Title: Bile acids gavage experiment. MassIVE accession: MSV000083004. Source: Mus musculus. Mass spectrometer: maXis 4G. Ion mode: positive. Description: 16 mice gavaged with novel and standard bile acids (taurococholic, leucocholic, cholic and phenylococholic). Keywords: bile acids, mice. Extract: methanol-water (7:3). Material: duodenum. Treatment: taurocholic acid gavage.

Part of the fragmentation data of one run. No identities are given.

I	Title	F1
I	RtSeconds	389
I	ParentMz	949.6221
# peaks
184.074 = 999
185.079 = 82
496.337 = 822
497.341 = 200
518.323 = 43

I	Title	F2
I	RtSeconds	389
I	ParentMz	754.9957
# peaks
184.075 = 999
185.079 = 48
459.244 = 208
478.330 = 41
496.339 = 788
497.338 = 264
498.344 = 48
518.320 = 831
519.321 = 269
520.330 = 52

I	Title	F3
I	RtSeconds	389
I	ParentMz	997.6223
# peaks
184.075 = 999
185.078 = 155
186.077 = 67
496.338 = 760
497.340 = 500
498.345 = 231
499.343 = 72
518.319 = 206
519.322 = 56
520.338 = 135
544.337 = 45
993.679 = 141
994.682 = 53

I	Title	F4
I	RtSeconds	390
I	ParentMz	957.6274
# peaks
184.075 = 807
185.078 = 81
496.338 = 999
497.337 = 275
498.347 = 49
502.294 = 62
518.319 = 52

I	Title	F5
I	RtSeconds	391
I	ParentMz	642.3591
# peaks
122.065 = 95
140.073 = 174
151.073 = 115
152.075 = 383
170.083 = 70
184.074 = 135
188.094 = 520
206.105 = 181
220.040 = 109
294.074 = 78
339.289 = 999
340.291 = 244
540.307 = 72
558.318 = 157

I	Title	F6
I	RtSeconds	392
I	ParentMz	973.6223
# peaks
104.113 = 59
184.075 = 148
459.252 = 48
496.339 = 54
518.320 = 330
519.325 = 78
520.339 = 999
521.342 = 310

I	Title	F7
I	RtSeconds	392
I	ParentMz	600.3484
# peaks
108.087 = 125
122.064 = 579
124.082 = 161
140.070 = 253
141.080 = 114
152.072 = 334
184.076 = 139
188.094 = 999
206.099 = 228
220.035 = 630
221.038 = 115
276.067 = 451
516.305 = 455
517.311 = 212

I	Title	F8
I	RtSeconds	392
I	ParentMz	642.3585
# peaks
122.065 = 138
140.074 = 151
151.079 = 70
152.075 = 138
153.076 = 70
188.092 = 485
189.093 = 74
220.036 = 162
294.072 = 64
339.287 = 999
340.292 = 205
540.306 = 174
541.312 = 67
558.317 = 173

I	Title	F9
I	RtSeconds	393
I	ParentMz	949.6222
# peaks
184.074 = 278
496.338 = 999
497.341 = 251

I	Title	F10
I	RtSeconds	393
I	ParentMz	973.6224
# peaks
104.112 = 117
184.073 = 164
454.290 = 60
459.247 = 81
496.339 = 225
497.343 = 47
518.321 = 999
519.323 = 291
520.337 = 816
521.342 = 222
522.344 = 42

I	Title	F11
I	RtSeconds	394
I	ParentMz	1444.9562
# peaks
496.338 = 41
991.672 = 999
992.677 = 527
993.680 = 145

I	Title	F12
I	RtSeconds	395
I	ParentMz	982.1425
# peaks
184.074 = 41
496.341 = 617
497.344 = 138
498.351 = 48
518.320 = 999
519.322 = 370
520.327 = 72

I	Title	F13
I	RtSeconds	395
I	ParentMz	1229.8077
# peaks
496.327 = 340
497.345 = 250
518.315 = 66
991.681 = 999
992.674 = 761
993.680 = 130
994.688 = 77
1013.654 = 723
1014.664 = 367
1015.667 = 231
1016.673 = 71

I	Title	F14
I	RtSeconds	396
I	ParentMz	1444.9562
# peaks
496.340 = 124
991.674 = 999
992.672 = 530
993.690 = 147

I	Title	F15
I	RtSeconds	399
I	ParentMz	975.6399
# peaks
104.110 = 42
184.075 = 221
496.339 = 999
497.342 = 247
518.321 = 74
522.355 = 141

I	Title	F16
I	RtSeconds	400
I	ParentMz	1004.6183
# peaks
104.111 = 93
184.074 = 326
496.338 = 999
497.342 = 288
498.345 = 46
518.320 = 160
519.327 = 51
522.352 = 329
523.358 = 106

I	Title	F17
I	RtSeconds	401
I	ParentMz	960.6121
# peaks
339.288 = 272
340.290 = 63
462.296 = 160
463.299 = 45
480.307 = 999
481.311 = 269
482.313 = 56

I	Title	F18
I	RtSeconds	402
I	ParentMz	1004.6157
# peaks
104.110 = 54
184.074 = 355
480.310 = 46
496.339 = 576
497.344 = 129
518.322 = 50
520.335 = 42
522.351 = 999
523.356 = 282
524.362 = 61

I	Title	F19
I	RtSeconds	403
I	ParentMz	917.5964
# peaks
339.287 = 380
340.290 = 86
419.250 = 45
438.295 = 446
439.298 = 116
462.295 = 204
463.299 = 60
480.305 = 999
481.308 = 257
482.311 = 47
482.357 = 94

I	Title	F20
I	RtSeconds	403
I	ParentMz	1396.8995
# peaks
438.295 = 78
480.305 = 440
481.307 = 94
482.357 = 68
496.333 = 43
522.352 = 999
523.355 = 266
959.606 = 56

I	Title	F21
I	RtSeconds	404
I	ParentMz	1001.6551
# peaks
104.111 = 41
184.074 = 48
482.357 = 101
522.353 = 999
523.356 = 285
524.359 = 47

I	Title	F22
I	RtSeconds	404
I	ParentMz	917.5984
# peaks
266.286 = 42
339.288 = 496
340.294 = 129
419.251 = 76
420.279 = 52
438.297 = 567
439.299 = 111
462.296 = 260
463.298 = 55
480.307 = 999
481.310 = 294
482.358 = 262
483.358 = 66
544.329 = 45

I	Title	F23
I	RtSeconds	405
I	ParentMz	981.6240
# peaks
104.112 = 202
184.074 = 79
480.337 = 50
482.361 = 77
483.361 = 49
485.259 = 120
496.338 = 194
497.338 = 128
502.294 = 93
522.352 = 132
544.335 = 999
545.341 = 293
546.350 = 76
547.361 = 43

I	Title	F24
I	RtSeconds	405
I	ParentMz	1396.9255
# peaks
480.310 = 155
481.353 = 54
522.352 = 999
523.357 = 307
524.358 = 63

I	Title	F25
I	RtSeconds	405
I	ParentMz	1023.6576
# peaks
104.111 = 256
184.071 = 80
485.260 = 100
496.333 = 128
497.338 = 137
502.321 = 205
503.326 = 82
518.315 = 73
522.352 = 365
523.351 = 186
524.357 = 101
544.333 = 999
545.334 = 319
1019.679 = 87

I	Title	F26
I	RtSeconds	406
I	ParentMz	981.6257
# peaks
104.111 = 220
184.077 = 106
480.343 = 143
481.345 = 111
482.353 = 186
496.335 = 174
497.338 = 230
498.345 = 105
502.323 = 447
503.330 = 129
522.351 = 205
544.334 = 999
545.340 = 268
546.341 = 109

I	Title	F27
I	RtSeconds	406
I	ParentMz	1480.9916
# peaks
480.342 = 221
481.350 = 65
496.333 = 86
497.336 = 62
522.352 = 999
523.357 = 349
524.355 = 102
544.330 = 130
1001.680 = 207
1002.689 = 113
1043.721 = 210
1044.715 = 161
1045.715 = 75

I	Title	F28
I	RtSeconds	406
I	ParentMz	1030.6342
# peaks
104.112 = 136
184.073 = 141
480.341 = 97
510.351 = 81
518.316 = 111
522.353 = 999
523.355 = 280
524.356 = 56
544.336 = 241
545.343 = 97

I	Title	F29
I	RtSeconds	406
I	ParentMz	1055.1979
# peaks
104.111 = 80
105.115 = 55
438.281 = 47
480.309 = 188
496.334 = 67
518.315 = 58
519.328 = 56
522.347 = 496
523.355 = 103
544.331 = 999
545.340 = 306
546.347 = 111
1043.700 = 68
1044.703 = 49

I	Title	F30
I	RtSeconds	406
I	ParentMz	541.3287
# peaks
104.111 = 438
146.983 = 85
184.075 = 41
485.261 = 999
486.265 = 73

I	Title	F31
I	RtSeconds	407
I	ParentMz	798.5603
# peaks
104.111 = 208
184.072 = 82
443.253 = 458
444.259 = 71
502.325 = 999
503.328 = 292
504.330 = 107
544.337 = 50

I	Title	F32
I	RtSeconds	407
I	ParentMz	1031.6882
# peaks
104.113 = 171
184.076 = 290
438.291 = 67
480.346 = 115
496.339 = 78
502.316 = 97
510.348 = 264
518.315 = 164
519.321 = 68
522.353 = 999
523.354 = 455
544.335 = 376
545.331 = 141
1031.696 = 65

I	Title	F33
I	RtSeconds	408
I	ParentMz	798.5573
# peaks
104.111 = 427
184.075 = 67
443.256 = 353
444.258 = 129
445.262 = 87
459.244 = 59
502.326 = 999
503.331 = 208
504.339 = 128
544.349 = 81

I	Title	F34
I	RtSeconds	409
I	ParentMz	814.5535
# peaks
104.112 = 338
184.076 = 126
459.246 = 408
460.243 = 61
485.259 = 128
518.320 = 999
519.321 = 221
544.332 = 206
545.332 = 81

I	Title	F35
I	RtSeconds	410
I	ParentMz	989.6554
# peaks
104.111 = 59
184.075 = 136
464.305 = 62
468.305 = 43
480.342 = 107
481.341 = 50
496.339 = 121
497.340 = 41
510.348 = 55
518.323 = 68
522.352 = 999
523.355 = 407
524.365 = 47
544.334 = 87

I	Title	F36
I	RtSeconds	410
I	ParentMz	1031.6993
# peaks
104.111 = 96
184.075 = 146
339.285 = 57
464.308 = 53
496.340 = 84
510.355 = 123
518.321 = 205
519.320 = 60
522.352 = 999
523.355 = 206
524.295 = 101
544.335 = 431
545.336 = 116
572.375 = 54

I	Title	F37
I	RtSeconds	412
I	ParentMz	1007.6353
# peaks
104.112 = 175
184.078 = 129
339.297 = 94
480.350 = 131
480.368 = 130
496.353 = 329
510.363 = 126
518.310 = 95
522.359 = 552
523.371 = 191
544.346 = 999
545.344 = 202
546.293 = 116
546.352 = 88

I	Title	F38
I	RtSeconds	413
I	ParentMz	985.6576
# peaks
104.112 = 46
184.074 = 133
464.317 = 57
480.350 = 106
496.348 = 52
502.323 = 65
510.356 = 101
518.329 = 88
522.361 = 999
523.363 = 265
524.358 = 40
544.334 = 65

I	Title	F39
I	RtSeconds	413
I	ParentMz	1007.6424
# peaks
104.108 = 185
480.295 = 168
480.345 = 168
496.331 = 677
497.339 = 163
510.340 = 387
518.326 = 252
522.350 = 999
523.352 = 521
524.293 = 252
524.355 = 179
532.337 = 266
544.332 = 705
1005.682 = 441

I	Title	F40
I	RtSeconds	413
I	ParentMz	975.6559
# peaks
104.112 = 77
184.072 = 85
464.305 = 87
465.316 = 82
480.340 = 79
496.334 = 308
497.347 = 110
508.371 = 59
510.354 = 999
511.355 = 350
512.360 = 54
518.320 = 74
522.357 = 62
532.337 = 95

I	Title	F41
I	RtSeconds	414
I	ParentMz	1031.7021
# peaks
104.113 = 301
184.071 = 200
510.357 = 623
511.351 = 211
518.316 = 410
522.349 = 584
523.350 = 231
532.334 = 313
544.330 = 503
548.367 = 999
549.369 = 406
550.382 = 182
570.350 = 383
571.342 = 202

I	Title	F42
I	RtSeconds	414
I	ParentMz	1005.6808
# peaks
104.111 = 365
184.073 = 301
480.353 = 167
496.337 = 846
497.345 = 216
510.357 = 496
511.344 = 248
518.305 = 678
519.326 = 192
522.349 = 999
523.352 = 413
524.290 = 188
548.368 = 257
570.342 = 240

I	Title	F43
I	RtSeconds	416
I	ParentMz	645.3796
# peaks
122.065 = 89
140.074 = 102
152.075 = 204
188.096 = 485
189.098 = 51
206.103 = 121
220.038 = 52
294.077 = 125
341.309 = 999
342.310 = 269
542.335 = 95
543.335 = 49
560.339 = 235
561.353 = 86

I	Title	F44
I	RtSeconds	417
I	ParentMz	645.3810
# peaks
122.064 = 98
140.073 = 78
152.074 = 117
153.074 = 45
170.082 = 50
188.092 = 408
206.100 = 132
220.037 = 191
294.071 = 142
341.302 = 999
342.308 = 308
542.320 = 138
560.333 = 193
561.337 = 91

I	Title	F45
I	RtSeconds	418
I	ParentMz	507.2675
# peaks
104.112 = 320
125.003 = 94
176.994 = 160
181.027 = 49
184.074 = 999
195.003 = 298
269.039 = 57
313.270 = 198
314.278 = 67
327.289 = 40
337.270 = 61
507.265 = 95

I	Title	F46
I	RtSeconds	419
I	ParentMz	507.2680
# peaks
95.093 = 77
104.112 = 258
125.003 = 72
176.994 = 194
184.075 = 999
195.004 = 661
269.035 = 54
313.275 = 292
314.278 = 86
337.280 = 88
415.216 = 78
507.267 = 94

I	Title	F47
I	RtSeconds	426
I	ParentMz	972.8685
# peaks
184.075 = 187
313.276 = 54
341.302 = 53
431.229 = 53
448.348 = 64
488.268 = 84
524.369 = 999
525.367 = 139
526.300 = 73
526.378 = 75
546.350 = 375
547.347 = 137

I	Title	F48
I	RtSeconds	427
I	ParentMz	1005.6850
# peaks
184.074 = 785
341.301 = 44
522.354 = 44
524.368 = 999
525.372 = 307
526.374 = 49
546.351 = 58
547.356 = 43

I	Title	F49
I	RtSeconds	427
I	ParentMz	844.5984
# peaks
146.985 = 152
184.071 = 80
487.277 = 428
488.280 = 201
526.304 = 42
546.350 = 999
547.356 = 253

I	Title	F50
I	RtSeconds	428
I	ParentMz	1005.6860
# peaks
184.074 = 547
482.319 = 119
524.366 = 999
525.370 = 280
526.284 = 90
526.370 = 53

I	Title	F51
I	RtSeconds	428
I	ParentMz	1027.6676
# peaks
184.073 = 106
482.330 = 49
487.273 = 71
504.306 = 189
524.367 = 65
526.281 = 42
544.331 = 61
546.349 = 999
547.351 = 268
548.292 = 118
548.368 = 71

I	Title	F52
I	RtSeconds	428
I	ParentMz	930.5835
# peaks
184.075 = 42
310.306 = 81
341.301 = 629
342.303 = 138
421.263 = 76
464.312 = 216
482.322 = 999
483.328 = 224
484.337 = 85
504.305 = 65
546.344 = 66

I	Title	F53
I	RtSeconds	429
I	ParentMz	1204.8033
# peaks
482.321 = 999
483.325 = 246
484.329 = 53
963.639 = 339
964.643 = 153
965.645 = 65

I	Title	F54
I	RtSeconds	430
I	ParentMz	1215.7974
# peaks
482.319 = 999
483.325 = 260
504.303 = 574
505.306 = 154
734.564 = 161
735.573 = 92
963.586 = 50
963.642 = 218
964.633 = 71
965.642 = 48
966.640 = 45
985.603 = 172
986.638 = 113

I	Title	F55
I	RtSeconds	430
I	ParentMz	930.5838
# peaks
184.078 = 51
216.067 = 71
310.308 = 58
341.304 = 838
342.309 = 230
464.312 = 307
465.317 = 81
482.322 = 999
483.320 = 268
484.320 = 49
546.339 = 60

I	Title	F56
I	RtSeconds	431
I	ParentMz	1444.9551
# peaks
482.323 = 999
483.326 = 245
963.641 = 182
964.649 = 94

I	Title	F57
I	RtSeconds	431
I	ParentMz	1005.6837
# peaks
184.075 = 285
341.303 = 191
464.312 = 72
482.324 = 399
483.324 = 89
522.352 = 59
524.369 = 999
525.373 = 278
526.286 = 117

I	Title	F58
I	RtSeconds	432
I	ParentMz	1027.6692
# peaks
104.111 = 72
487.276 = 59
524.368 = 109
546.350 = 999
547.354 = 237
548.361 = 52

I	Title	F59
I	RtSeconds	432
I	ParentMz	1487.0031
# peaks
524.372 = 999
525.375 = 423
526.377 = 91
1005.690 = 329
1006.693 = 180
1007.684 = 47

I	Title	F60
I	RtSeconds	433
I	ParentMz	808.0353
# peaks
104.111 = 193
184.076 = 69
487.280 = 49
524.370 = 50
546.352 = 999
547.356 = 345
548.354 = 82

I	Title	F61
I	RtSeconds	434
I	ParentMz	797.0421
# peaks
104.112 = 489
184.074 = 106
487.276 = 85
524.276 = 118
524.313 = 142
524.385 = 909
525.387 = 349
526.390 = 60
546.237 = 138
546.269 = 148
546.374 = 999
547.388 = 360
548.382 = 86

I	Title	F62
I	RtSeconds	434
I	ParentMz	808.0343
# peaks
104.109 = 192
184.071 = 47
487.277 = 72
524.368 = 58
546.351 = 999
547.357 = 246
548.360 = 70

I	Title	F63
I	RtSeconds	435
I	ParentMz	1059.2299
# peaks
184.073 = 72
524.283 = 189
524.378 = 951
525.321 = 91
525.387 = 247
526.380 = 127
546.270 = 173
546.361 = 999
547.263 = 68
547.365 = 253
1047.744 = 587
1048.582 = 71
1048.765 = 213
1049.768 = 88

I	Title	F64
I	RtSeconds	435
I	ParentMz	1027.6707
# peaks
104.109 = 54
487.280 = 65
504.309 = 48
524.367 = 446
525.370 = 83
546.347 = 999
547.354 = 333
548.349 = 69

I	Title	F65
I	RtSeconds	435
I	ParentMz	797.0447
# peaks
104.110 = 189
184.075 = 138
487.270 = 47
524.367 = 950
525.370 = 229
526.374 = 71
546.349 = 999
547.357 = 281
548.348 = 79

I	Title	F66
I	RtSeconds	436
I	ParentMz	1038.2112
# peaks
104.109 = 144
508.333 = 144
509.329 = 91
524.371 = 999
525.370 = 450
526.301 = 81
526.371 = 213
527.309 = 113
527.371 = 42
546.349 = 928
547.348 = 250
548.359 = 86
549.306 = 42
1027.646 = 61

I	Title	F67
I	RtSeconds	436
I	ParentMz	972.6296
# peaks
341.303 = 53
524.370 = 999
525.372 = 215
526.316 = 123
527.313 = 40
546.347 = 81

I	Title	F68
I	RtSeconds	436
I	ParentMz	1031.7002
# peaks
104.111 = 97
184.078 = 86
487.274 = 46
504.314 = 69
506.352 = 61
508.340 = 132
524.369 = 999
525.372 = 277
526.374 = 45
546.352 = 452
547.354 = 165
548.306 = 79

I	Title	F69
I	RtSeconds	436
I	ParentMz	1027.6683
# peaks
104.109 = 129
341.298 = 41
487.266 = 43
504.305 = 60
524.370 = 988
525.371 = 150
546.349 = 999
547.360 = 320
548.300 = 162

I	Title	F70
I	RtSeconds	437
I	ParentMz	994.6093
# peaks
104.111 = 174
106.049 = 59
464.318 = 52
466.326 = 63
468.344 = 78
468.374 = 61
482.314 = 77
487.268 = 100
524.366 = 414
525.371 = 219
546.348 = 999
547.343 = 165
548.294 = 149
548.344 = 131

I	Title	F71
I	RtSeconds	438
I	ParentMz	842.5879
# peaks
104.113 = 231
487.278 = 252
488.278 = 128
546.351 = 999
547.358 = 273
548.287 = 41
548.359 = 90

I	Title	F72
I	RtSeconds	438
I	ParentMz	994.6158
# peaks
104.113 = 77
184.070 = 95
425.302 = 107
450.329 = 45
468.343 = 295
469.349 = 59
487.280 = 128
524.365 = 999
525.375 = 265
546.352 = 680
547.356 = 115
548.296 = 121
548.344 = 66
549.298 = 41

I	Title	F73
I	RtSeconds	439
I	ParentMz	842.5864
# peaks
104.110 = 270
487.276 = 260
488.282 = 97
489.287 = 40
546.350 = 999
547.354 = 175
548.355 = 43

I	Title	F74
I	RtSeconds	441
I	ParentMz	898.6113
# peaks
104.111 = 233
487.274 = 145
488.281 = 47
546.351 = 999
547.354 = 271
548.295 = 143
548.352 = 43
549.293 = 45

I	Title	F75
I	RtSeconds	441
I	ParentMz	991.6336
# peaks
312.325 = 50
341.305 = 87
466.326 = 999
467.331 = 219
468.333 = 64
508.298 = 41
524.369 = 499
525.372 = 172
526.310 = 107

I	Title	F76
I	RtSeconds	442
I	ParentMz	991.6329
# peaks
104.110 = 40
155.014 = 41
184.077 = 46
312.323 = 69
341.303 = 115
466.329 = 999
467.331 = 253
468.338 = 57
508.307 = 41
524.371 = 361
525.376 = 91
526.315 = 119
546.354 = 56

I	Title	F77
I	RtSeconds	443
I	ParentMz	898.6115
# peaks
104.110 = 128
341.299 = 115
421.282 = 58
461.244 = 76
487.284 = 190
488.280 = 51
508.308 = 43
524.347 = 47
546.350 = 999
547.358 = 358
548.290 = 314
548.374 = 54
549.292 = 87
572.383 = 53

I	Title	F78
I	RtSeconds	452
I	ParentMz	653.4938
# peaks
106.054 = 51
139.076 = 81
208.069 = 50
237.103 = 49
263.085 = 50
312.249 = 53
321.234 = 65
322.238 = 59
323.252 = 57
325.230 = 999
326.235 = 232
327.243 = 50
351.247 = 604
352.249 = 232

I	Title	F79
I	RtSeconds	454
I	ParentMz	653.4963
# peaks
135.003 = 99
184.073 = 75
204.025 = 58
288.098 = 71
322.241 = 64
323.218 = 59
323.250 = 87
324.261 = 81
325.233 = 999
326.236 = 125
341.319 = 63
351.251 = 886
352.253 = 203
582.372 = 60

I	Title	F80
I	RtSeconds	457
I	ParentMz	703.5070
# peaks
184.075 = 511
185.080 = 51
351.247 = 158
375.248 = 999
376.254 = 277
377.254 = 45

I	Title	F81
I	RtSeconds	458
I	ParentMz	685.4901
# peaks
219.212 = 62
237.220 = 389
238.225 = 80
311.257 = 137
329.262 = 91
351.248 = 490
352.250 = 999
353.255 = 738
354.257 = 448
355.256 = 67
357.226 = 75
383.185 = 69
385.186 = 420
387.182 = 160

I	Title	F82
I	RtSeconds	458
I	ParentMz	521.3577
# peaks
104.111 = 248
184.074 = 999
185.080 = 51
233.012 = 44
237.219 = 77
259.048 = 44
311.251 = 85
341.306 = 48
385.187 = 58
506.355 = 45

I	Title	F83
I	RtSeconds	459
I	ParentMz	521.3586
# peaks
104.112 = 320
184.075 = 999
219.213 = 51
237.221 = 41
327.159 = 45
341.301 = 75
385.184 = 65
506.358 = 57

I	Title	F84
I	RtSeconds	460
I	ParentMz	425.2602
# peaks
85.035 = 999
95.091 = 57
96.094 = 54
113.004 = 256
121.108 = 41
144.104 = 242
169.027 = 133
313.268 = 59
367.283 = 51

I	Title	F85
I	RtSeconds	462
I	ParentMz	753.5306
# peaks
146.978 = 57
169.024 = 86
194.099 = 50
313.269 = 46
353.150 = 47
407.255 = 43
425.158 = 57
425.262 = 999
426.172 = 55
426.209 = 101
426.267 = 329
427.178 = 43
427.271 = 56
445.306 = 48

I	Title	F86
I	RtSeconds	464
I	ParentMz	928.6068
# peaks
88.043 = 148
106.053 = 437
260.051 = 126
341.288 = 999
342.307 = 573
421.242 = 287
421.278 = 291
422.265 = 165
508.258 = 212
508.302 = 166
508.351 = 122
526.266 = 245
526.313 = 487
527.286 = 141

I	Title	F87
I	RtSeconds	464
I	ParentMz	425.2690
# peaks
85.035 = 677
92.060 = 245
105.075 = 203
109.113 = 214
112.996 = 999
123.089 = 280
123.125 = 203
135.125 = 228
144.108 = 357
169.030 = 729
187.148 = 256
221.104 = 207
313.254 = 221
325.205 = 217

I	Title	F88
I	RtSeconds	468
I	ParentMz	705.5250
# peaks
184.078 = 999
185.084 = 78
325.199 = 56
351.256 = 663
352.261 = 43
377.268 = 810
378.271 = 202
379.276 = 68
401.271 = 66

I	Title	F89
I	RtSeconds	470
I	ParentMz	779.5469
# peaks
104.109 = 47
169.026 = 313
182.082 = 105
184.073 = 640
313.269 = 242
337.274 = 83
377.260 = 130
401.262 = 978
402.266 = 242
407.247 = 54
425.204 = 77
425.261 = 999
426.269 = 248
427.271 = 130

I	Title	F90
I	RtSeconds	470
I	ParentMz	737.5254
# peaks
184.072 = 999
185.076 = 92
245.224 = 67
263.235 = 229
337.265 = 87
377.262 = 484
378.265 = 734
379.268 = 697
380.270 = 248
383.238 = 45
411.201 = 82
413.192 = 49
734.562 = 151
735.566 = 98

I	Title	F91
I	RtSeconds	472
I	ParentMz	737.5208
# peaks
184.077 = 999
245.230 = 76
263.241 = 253
264.249 = 74
337.281 = 73
377.267 = 440
378.226 = 121
378.275 = 776
379.279 = 695
380.275 = 241
411.204 = 231
412.214 = 71
734.580 = 93
735.579 = 73
